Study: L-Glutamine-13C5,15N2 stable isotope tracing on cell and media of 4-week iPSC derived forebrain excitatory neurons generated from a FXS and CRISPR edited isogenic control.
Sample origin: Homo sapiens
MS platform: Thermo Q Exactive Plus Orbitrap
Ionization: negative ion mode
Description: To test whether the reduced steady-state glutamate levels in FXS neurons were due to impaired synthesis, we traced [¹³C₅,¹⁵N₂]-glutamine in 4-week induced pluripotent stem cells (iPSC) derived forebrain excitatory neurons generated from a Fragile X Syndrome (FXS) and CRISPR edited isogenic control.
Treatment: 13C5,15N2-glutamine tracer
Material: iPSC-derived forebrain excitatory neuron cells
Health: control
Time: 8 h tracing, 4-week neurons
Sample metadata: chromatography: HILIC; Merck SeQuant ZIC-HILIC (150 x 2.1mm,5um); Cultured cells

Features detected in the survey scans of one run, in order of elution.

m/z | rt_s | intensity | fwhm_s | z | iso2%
106.048 | 643 | 6.6e4 | 6 | - | -
96.044 | 643 | 6.6e4 | 57 | - | -
252.100 | 643 | 6.5e4 | 9 | - | -
152.917 | 643 | 6.4e4 | 14 | - | -
229.073 | 643 | 6.2e4 | 6 | - | -
126.019 | 643 | 6.0e4 | 12 | - | -
239.105 | 643 | 5.9e4 | 16 | - | -
197.083 | 643 | 5.9e4 | 10 | - | -
115.003 | 643 | 5.7e4 | 16 | - | -
231.089 | 643 | 5.7e4 | 6 | - | -
79.956 | 644 | 1.6e5 | 6 | - | -
238.891 | 644 | 1.4e5 | 16 | - | -
96.953 | 644 | 9.0e4 | 12 | - | -
138.019 | 644 | 7.9e4 | 120 | - | -
185.111 | 644 | 6.4e4 | 155 | - | -
218.944 | 644 | 6.4e4 | 10 | - | -
153.066 | 644 | 6.2e4 | 20 | - | -
131.070 | 644 | 5.8e4 | 26 | - | -
434.814 | 646 | 1.1e5 | 11 | - | -
338.855 | 646 | 8.7e4 | 10 | - | -
134.048 | 646 | 7.3e4 | 7 | - | -
97.958 | 647 | 4.0e5 | 12 | - | -
218.905 | 647 | 2.4e5 | 12 | - | -
176.916 | 647 | 2.3e5 | 9 | - | -
456.809 | 647 | 2.0e5 | 11 | 1 | 15
196.931 | 647 | 1.9e5 | 10 | - | -
195.926 | 647 | 1.8e5 | 10 | - | -
236.884 | 647 | 1.5e5 | 7 | - | -
232.883 | 647 | 1.4e5 | 12 | - | -
254.894 | 647 | 1.1e5 | 9 | - | -
330.842 | 647 | 9.0e4 | 11 | - | -
306.998 | 647 | 7.9e4 | 10 | - | -
352.833 | 647 | 6.1e4 | 11 | - | -
314.865 | 648 | 2.3e5 | 10 | 1 | 30
79.956 | 649 | 1.8e5 | 7 | - | -
314.877 | 649 | 1.2e5 | 9 | - | -
175.936 | 649 | 1.1e5 | 10 | - | -
158.060 | 649 | 7.0e4 | 25 | - | -
434.826 | 649 | 6.6e4 | 10 | - | -
308.048 | 649 | 6.3e4 | 9 | - | -
